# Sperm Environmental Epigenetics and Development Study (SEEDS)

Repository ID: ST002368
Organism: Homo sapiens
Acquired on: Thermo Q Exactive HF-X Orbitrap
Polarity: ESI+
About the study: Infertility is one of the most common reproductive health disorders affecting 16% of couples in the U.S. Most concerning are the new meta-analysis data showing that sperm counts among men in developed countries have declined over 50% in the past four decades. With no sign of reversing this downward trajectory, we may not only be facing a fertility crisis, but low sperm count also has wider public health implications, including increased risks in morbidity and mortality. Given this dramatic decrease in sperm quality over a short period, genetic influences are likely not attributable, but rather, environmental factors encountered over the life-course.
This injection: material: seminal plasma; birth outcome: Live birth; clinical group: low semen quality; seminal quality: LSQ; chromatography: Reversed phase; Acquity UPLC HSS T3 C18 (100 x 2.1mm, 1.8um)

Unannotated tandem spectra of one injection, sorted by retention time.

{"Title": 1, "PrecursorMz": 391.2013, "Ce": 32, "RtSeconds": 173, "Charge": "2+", "productMz": [391.201,355.209,86.097,277.146,84.045,149.023,355.710,70.065,112.087,290.166,536.258,319.689,271.163,263.148], "intensity": [100,21,10,9,8,8,6,6,5,5,4,4,4,3]}

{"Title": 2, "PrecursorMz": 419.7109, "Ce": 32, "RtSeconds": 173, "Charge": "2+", "productMz": [419.711,411.200,410.704,411.701,355.194,84.080,110.072,402.198,115.087,362.697,362.198,155.043,112.087,402.686], "intensity": [100,20,11,5,4,4,3,3,3,3,3,3,3,2]}

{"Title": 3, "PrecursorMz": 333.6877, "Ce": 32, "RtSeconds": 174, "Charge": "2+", "productMz": [277.146,319.691,277.647,263.148,70.065,84.044,320.192,112.087,86.097,414.210,115.087,333.687,263.650,157.109], "intensity": [100,48,26,22,18,16,14,14,10,8,8,7,6,5]}

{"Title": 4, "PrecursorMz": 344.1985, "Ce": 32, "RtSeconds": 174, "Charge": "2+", "productMz": [344.198,335.685,287.177,336.187,299.692,86.097,221.629,84.044,230.637,70.065,225.645,271.164,133.060,287.679], "intensity": [100,83,26,24,16,15,12,9,9,8,7,7,7,6]}

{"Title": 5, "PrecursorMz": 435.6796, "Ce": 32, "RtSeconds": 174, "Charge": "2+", "productMz": [435.684,159.077,141.066,110.071,102.055,187.072,129.102,324.078,683.298,84.044,84.081,369.678,124.039,427.189], "intensity": [100,94,74,54,45,43,42,42,38,32,26,26,24,23]}

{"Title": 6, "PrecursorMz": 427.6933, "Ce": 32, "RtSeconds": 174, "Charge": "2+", "productMz": [427.693,419.177,418.688,110.071,410.174,354.168,84.045,593.488], "intensity": [100,21,18,12,8,8,6,6]}

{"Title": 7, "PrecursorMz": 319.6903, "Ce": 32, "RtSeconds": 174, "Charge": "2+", "productMz": [277.146,319.691,110.071,263.148,277.647,84.044,70.065,112.087,301.001,86.097,115.087,414.213,247.133,199.654], "intensity": [100,71,51,29,28,25,24,19,12,12,12,12,8,8]}

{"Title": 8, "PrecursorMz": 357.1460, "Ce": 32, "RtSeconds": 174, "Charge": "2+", "productMz": [129.103,110.072,84.081,86.096,70.065,88.039,84.044,228.172,106.050,116.071,72.081,102.055,129.139,60.045], "intensity": [100,65,58,38,38,36,30,22,20,20,17,17,17,17]}

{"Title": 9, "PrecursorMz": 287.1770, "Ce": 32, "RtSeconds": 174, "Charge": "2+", "productMz": [287.177,230.635,231.136,86.097,84.045,222.658,221.629,70.065,112.087,175.118,248.647,225.644,278.172,192.105], "intensity": [100,60,13,12,11,9,8,8,8,7,7,7,7,6]}

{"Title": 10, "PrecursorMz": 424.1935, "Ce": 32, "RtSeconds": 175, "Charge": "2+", "productMz": [159.077,141.066,187.071,129.102,661.317,102.055,72.081,262.140,84.045,240.134,124.040,373.174,84.081,239.151], "intensity": [100,75,60,52,39,36,34,29,27,22,22,20,19,17]}

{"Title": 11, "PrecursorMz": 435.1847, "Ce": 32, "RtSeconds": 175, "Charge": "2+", "productMz": [435.183,159.077,141.066,324.079,102.055,129.102,187.071,683.305,84.045,84.080,568.261,342.149,124.039,546.281], "intensity": [100,37,32,20,20,20,19,17,12,10,10,9,9,8]}

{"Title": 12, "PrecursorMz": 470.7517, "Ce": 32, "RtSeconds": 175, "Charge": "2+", "productMz": [470.752,402.222,110.071,402.723,156.077,345.680,74.060,355.706,287.177,203.103,462.239,291.185,84.044,70.065], "intensity": [100,44,26,14,12,11,9,8,7,6,5,4,4,4]}

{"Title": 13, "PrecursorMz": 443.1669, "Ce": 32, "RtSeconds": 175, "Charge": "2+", "productMz": [443.167,350.135,283.616,226.104,292.623,376.648,159.077,141.066,385.652,284.109,350.635,226.598,187.072,102.056], "intensity": [100,28,19,16,14,13,13,11,11,10,9,9,8,8]}

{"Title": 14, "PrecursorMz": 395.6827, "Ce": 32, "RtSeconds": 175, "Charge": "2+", "productMz": [129.102,72.081,84.044,373.172,337.150,355.163,262.140,240.134,84.081,102.055,239.151,181.061,390.197,227.067], "intensity": [100,45,41,39,38,35,34,29,29,22,21,20,20,20]}

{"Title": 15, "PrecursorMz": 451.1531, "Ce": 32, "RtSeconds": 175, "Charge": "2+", "productMz": [451.150,187.072,84.081,159.076,141.066,72.081,442.148,129.103,102.055,84.045,358.120,384.636,110.072,433.142], "intensity": [100,58,57,51,42,35,34,32,31,31,29,28,23,21]}

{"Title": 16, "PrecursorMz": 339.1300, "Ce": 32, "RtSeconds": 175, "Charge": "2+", "productMz": [110.071,84.045,76.040,88.040,273.134,301.133,487.206,358.156,83.061,145.062,550.337,301.579,241.032,108.385], "intensity": [100,43,37,31,28,25,15,15,13,13,12,11,11,10]}

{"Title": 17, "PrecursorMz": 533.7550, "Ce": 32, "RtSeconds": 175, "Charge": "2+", "productMz": [101.071,193.081,84.045,106.050,189.087,116.071,161.093,129.103,110.072,84.081,171.078,175.073,659.331,560.264], "intensity": [100,100,82,68,59,52,50,47,44,43,30,30,29,29]}

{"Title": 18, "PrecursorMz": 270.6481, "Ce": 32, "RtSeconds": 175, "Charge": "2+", "productMz": [84.045,110.071,156.077,253.457,324.168,86.096,270.648,70.065,268.653,255.110,112.087,268.141,191.104,102.055], "intensity": [100,85,52,37,33,33,24,16,15,12,11,11,10,10]}

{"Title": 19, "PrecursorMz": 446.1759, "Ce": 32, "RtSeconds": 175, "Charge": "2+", "productMz": [152.056,446.180,84.081,129.102,84.045,72.081,748.448,516.103,110.071,64.886,91.740], "intensity": [100,81,26,25,22,21,18,18,17,16,16]}

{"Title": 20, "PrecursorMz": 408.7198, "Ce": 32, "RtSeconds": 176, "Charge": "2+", "productMz": [408.719,400.210,84.044,110.071,400.706,271.171,351.692,86.096,70.065,286.153,102.055,513.566,112.088,82.131], "intensity": [100,51,20,15,13,10,10,9,9,9,7,7,6,6]}

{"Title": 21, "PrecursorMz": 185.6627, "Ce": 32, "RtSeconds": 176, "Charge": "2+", "productMz": [112.112,158.118,126.055,129.139,85.076,84.044,144.065,84.081,58.065,130.123,138.055,86.096,313.259,159.121], "intensity": [100,76,65,27,20,19,11,9,8,8,7,7,6,6]}

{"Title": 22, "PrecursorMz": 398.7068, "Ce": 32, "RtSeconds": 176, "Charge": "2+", "productMz": [110.071,398.707,659.347,381.188,155.093,531.286,147.077,86.097,390.195,138.066,130.050,255.110,334.679,249.100], "intensity": [100,83,11,9,9,8,6,6,5,4,4,4,4,4]}

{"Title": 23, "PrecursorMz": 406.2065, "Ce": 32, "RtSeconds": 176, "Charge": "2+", "productMz": [406.207,156.077,110.071,397.198,84.044,397.700,86.096,415.194,656.337,102.055,112.087,628.346,543.254,70.065], "intensity": [100,99,97,42,24,16,15,11,10,10,10,9,9,8]}

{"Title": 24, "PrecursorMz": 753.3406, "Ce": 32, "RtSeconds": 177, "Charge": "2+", "productMz": [753.344,110.072,744.836,638.804,253.092,639.305,1139.558,129.103,745.337,744.342,1024.519,293.117,662.806,292.131], "intensity": [100,23,10,9,6,5,4,3,3,3,3,3,3,2]}

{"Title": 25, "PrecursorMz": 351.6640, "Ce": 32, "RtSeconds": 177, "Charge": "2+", "productMz": [136.076,147.076,110.071,130.050,332.173,321.156,84.045,329.668,195.114,308.012,101.071,84.081,304.178,110.097], "intensity": [100,57,53,46,43,41,38,33,31,27,24,23,18,16]}

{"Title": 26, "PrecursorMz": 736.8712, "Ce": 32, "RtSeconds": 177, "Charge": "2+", "productMz": [736.874,129.102,663.842,240.135,102.055,130.051,728.372,147.076,874.469,670.309,652.293,275.173,675.379,664.341], "intensity": [100,31,9,7,5,4,4,3,3,3,3,3,3,3]}

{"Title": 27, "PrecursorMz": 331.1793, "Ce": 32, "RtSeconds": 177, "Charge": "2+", "productMz": [143.118,86.097,491.246,129.102,171.113,258.107,216.135,241.081,345.178,84.081,492.246,322.174,84.044,144.122], "intensity": [100,59,36,29,15,11,11,8,8,8,7,7,6,5]}

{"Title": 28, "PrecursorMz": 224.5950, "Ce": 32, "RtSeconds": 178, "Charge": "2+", "productMz": [227.042,136.076,170.076,176.082,110.072,107.049,208.033,110.035,121.065,207.033,84.045,209.033,279.109,228.023], "intensity": [100,68,54,44,41,34,31,25,19,18,17,15,15,15]}

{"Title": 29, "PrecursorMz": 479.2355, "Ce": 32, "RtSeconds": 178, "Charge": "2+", "productMz": [479.235,110.071,470.232,147.077,130.050,129.102,350.196,470.732,84.044,86.097,84.081,378.138,562.322,350.694], "intensity": [100,99,97,67,51,44,41,36,28,26,18,17,13,12]}

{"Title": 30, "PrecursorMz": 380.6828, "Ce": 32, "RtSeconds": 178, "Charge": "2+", "productMz": [336.676,337.176,358.689,185.093,230.635,166.113,84.044,175.118,70.065,295.157,112.088,328.161,110.072,443.223], "intensity": [100,33,33,19,19,17,17,16,14,9,8,8,8,7]}

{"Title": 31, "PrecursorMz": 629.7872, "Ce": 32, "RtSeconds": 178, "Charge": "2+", "productMz": [629.788,129.102,445.240,157.097,185.092,186.124,428.178,101.071,621.277,261.157,370.214,703.337,204.134,532.275], "intensity": [100,27,12,12,9,9,8,7,7,5,5,5,5,4]}

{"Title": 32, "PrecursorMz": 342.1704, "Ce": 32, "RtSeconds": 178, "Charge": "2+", "productMz": [110.072,136.075,84.081,164.081,129.102,342.170,326.821,165.055,327.492,221.104,400.203,327.160,143.118,134.072], "intensity": [100,71,62,59,54,45,35,32,31,28,25,25,25,24]}

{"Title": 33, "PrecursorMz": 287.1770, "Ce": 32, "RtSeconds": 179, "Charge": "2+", "productMz": [287.177,230.635,84.044,86.097,231.136,70.065,221.631,278.668,278.171,175.120,222.656,225.645,112.087,248.646], "intensity": [100,58,13,12,11,10,8,8,7,7,6,6,6,6]}

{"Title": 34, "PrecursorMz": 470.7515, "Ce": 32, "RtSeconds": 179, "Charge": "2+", "productMz": [200.139,88.039,591.295,86.097,591.793,110.071,652.826,653.322,87.055,183.113,84.045,155.118,228.135,470.746], "intensity": [100,83,81,60,44,41,41,31,31,29,29,27,21,19]}

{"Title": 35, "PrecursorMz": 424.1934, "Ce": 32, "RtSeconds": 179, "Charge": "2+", "productMz": [159.077,141.066,129.102,187.071,102.055,262.140,72.081,661.318,240.134,84.044,84.081,124.039,373.172,239.151], "intensity": [100,75,73,69,37,35,34,28,27,27,23,22,19,19]}

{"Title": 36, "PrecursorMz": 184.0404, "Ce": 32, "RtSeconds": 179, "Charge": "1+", "productMz": [184.037,166.050,148.040,142.052,136.076,141.962,60.944,108.954], "intensity": [100,89,23,5,5,4,4,4]}

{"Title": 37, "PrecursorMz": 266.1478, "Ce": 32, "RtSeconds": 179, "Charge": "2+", "productMz": [130.050,255.109,272.135,84.045,86.096,385.219,147.076,102.055,357.222,88.039,402.249,101.071,213.089,70.066], "intensity": [100,93,86,79,48,31,30,25,18,13,12,12,11,9]}

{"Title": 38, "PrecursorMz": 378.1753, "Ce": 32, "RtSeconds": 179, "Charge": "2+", "productMz": [110.072,86.097,84.044,129.102,70.065,84.081,60.045,251.149,106.050,116.071,88.039,166.061,195.087,69.070], "intensity": [100,62,39,30,29,28,19,17,17,16,12,12,11,9]}

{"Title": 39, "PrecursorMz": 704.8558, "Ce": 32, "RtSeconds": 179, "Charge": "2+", "productMz": [704.858,200.140,696.350,110.071,431.270,228.134,824.453,183.113,591.296,568.335,155.118,696.834,129.102,1181.595], "intensity": [100,13,8,8,5,5,5,4,4,4,4,3,3,3]}

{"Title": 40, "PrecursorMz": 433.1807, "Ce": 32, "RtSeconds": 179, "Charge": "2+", "productMz": [70.065,86.096,621.284,110.072,84.045,217.081,534.256,175.120,304.164,173.093,116.072,171.078,84.081,227.067], "intensity": [100,79,70,70,54,54,48,48,44,36,35,33,31,28]}

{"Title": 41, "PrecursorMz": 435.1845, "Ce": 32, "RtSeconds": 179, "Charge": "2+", "productMz": [435.183,159.077,141.066,187.072,129.102,102.055,84.081,683.295,84.045,124.040,568.271,324.164,550.261,279.143], "intensity": [100,23,20,13,12,12,9,7,7,7,6,6,6,5]}

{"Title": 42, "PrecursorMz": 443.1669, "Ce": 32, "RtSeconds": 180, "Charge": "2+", "productMz": [443.167,376.648,434.163,385.653,377.147,226.102,434.659,84.081,283.616,141.066,350.135,159.077,102.055,284.109], "intensity": [100,36,19,15,14,10,9,9,8,7,7,7,6,6]}

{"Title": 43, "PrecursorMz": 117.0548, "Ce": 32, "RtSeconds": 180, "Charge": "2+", "productMz": [84.960,100.112,72.081,71.952,102.971,59.074], "intensity": [100,19,14,5,4,2]}

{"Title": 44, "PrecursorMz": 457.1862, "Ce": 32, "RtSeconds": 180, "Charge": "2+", "productMz": [72.081,110.072,215.103,129.102,699.263,814.286,448.159,195.087,253.093,84.045,187.108,169.096,302.768,84.081], "intensity": [100,35,19,14,14,12,10,10,10,9,9,7,7,6]}

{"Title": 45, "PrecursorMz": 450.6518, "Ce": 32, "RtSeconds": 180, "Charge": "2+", "productMz": [84.081,159.077,442.145,384.635,141.066,129.103,84.044,187.071,102.055,442.646,393.636,358.118,433.144,375.628], "intensity": [100,84,80,79,75,64,55,51,45,40,37,34,33,32]}

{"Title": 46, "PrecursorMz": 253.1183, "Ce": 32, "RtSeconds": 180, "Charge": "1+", "productMz": [120.081,253.120], "intensity": [100,6]}

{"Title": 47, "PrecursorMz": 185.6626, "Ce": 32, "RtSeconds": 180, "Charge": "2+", "productMz": [112.112,126.055,158.118,84.044,129.139,144.065,85.076,138.055,168.067,144.998,170.997,84.080,171.996,86.096], "intensity": [100,91,68,27,26,18,16,13,9,9,8,8,8,8]}

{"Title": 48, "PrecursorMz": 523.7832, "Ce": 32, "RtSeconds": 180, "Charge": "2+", "productMz": [523.783,129.103,691.338,819.436,117.102,228.134,84.081,576.311,410.220,477.240,465.739,211.108,820.442,506.263], "intensity": [100,24,22,21,18,16,16,15,14,12,9,9,7,6]}

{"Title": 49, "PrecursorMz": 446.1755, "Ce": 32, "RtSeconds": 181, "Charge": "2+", "productMz": [446.175,110.072,437.194,129.103,84.081,436.699,136.077,435.231,215.995,869.379,324.161,84.045,302.780,611.628], "intensity": [100,39,27,26,21,21,20,19,18,17,15,15,13,11]}

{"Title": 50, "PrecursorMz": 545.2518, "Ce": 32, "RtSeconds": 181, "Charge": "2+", "productMz": [536.742,536.248,110.072,545.251,537.240,155.081,101.071,84.044,129.102,182.092,84.081,311.136,154.098,276.155], "intensity": [100,63,60,40,30,28,27,26,25,20,19,18,18,17]}

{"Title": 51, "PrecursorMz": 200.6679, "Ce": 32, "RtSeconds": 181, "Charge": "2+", "productMz": [112.112,188.128,129.139,159.013,85.076,183.913,142.123,158.118,86.097,154.941,172.953,84.960,136.930,173.049], "intensity": [100,90,36,30,28,26,24,22,20,17,16,15,14,13]}

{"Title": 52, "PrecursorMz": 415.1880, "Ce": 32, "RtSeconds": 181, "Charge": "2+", "productMz": [129.103,159.077,84.081,415.189,72.081,84.045,110.072,141.065,102.055,240.137,187.073,373.172,406.674,412.187], "intensity": [100,39,38,36,34,31,31,28,25,25,23,21,20,16]}

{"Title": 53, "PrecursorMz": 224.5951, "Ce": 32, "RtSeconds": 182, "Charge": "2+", "productMz": [227.041,228.022,208.033,229.006,207.033,209.026,210.011,211.005], "intensity": [100,18,15,13,10,7,5,3]}

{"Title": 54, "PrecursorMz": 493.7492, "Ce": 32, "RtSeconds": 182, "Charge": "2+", "productMz": [493.750,110.071,195.085,129.102,84.081,84.045,484.744,290.160,102.055,432.224,167.091,216.135,377.193,308.172], "intensity": [100,68,21,17,11,10,7,7,6,5,5,5,5,4]}

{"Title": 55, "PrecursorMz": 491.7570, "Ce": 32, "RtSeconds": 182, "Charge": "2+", "productMz": [491.758,110.072,129.102,86.096,483.246,87.055,84.081,132.077,426.211,266.125,84.044,426.707,226.081,249.099], "intensity": [100,57,45,26,26,26,23,22,16,15,12,12,11,11]}

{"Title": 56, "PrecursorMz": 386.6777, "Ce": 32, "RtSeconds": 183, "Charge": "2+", "productMz": [337.150,129.103,226.120,240.134,373.173,84.081,84.045,262.141,239.150,72.081,319.137,134.045,338.157,110.071], "intensity": [100,59,30,25,25,23,22,21,14,13,13,13,13,11]}

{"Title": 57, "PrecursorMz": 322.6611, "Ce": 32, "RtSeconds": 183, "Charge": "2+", "productMz": [86.097,287.180,132.102,136.077,218.869,206.101,110.071,258.863,308.903,84.044,84.081,313.590,182.081,218.128], "intensity": [100,97,78,75,64,52,47,41,40,39,39,31,29,27]}

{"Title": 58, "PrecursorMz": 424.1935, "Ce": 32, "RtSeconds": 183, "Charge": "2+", "productMz": [159.077,141.066,187.071,129.103,72.081,102.055,262.139,661.323,84.044,84.081,240.132,124.040,239.150,101.071], "intensity": [100,75,72,67,35,34,32,28,25,24,23,19,19,18]}

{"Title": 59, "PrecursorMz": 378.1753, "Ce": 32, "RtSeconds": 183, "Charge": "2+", "productMz": [110.071,86.097,84.045,129.103,84.081,60.044,251.150,106.050,70.065,88.039,195.087,234.126,290.548,166.062], "intensity": [100,59,39,33,31,20,17,15,14,11,11,11,10,10]}

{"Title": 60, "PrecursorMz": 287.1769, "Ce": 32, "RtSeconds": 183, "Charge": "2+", "productMz": [287.178,230.635,136.076,84.044,70.065,257.124,86.097,110.072,231.135,221.630,222.658,175.118,278.666,152.591], "intensity": [100,57,18,13,13,13,13,12,11,9,9,9,8,8]}
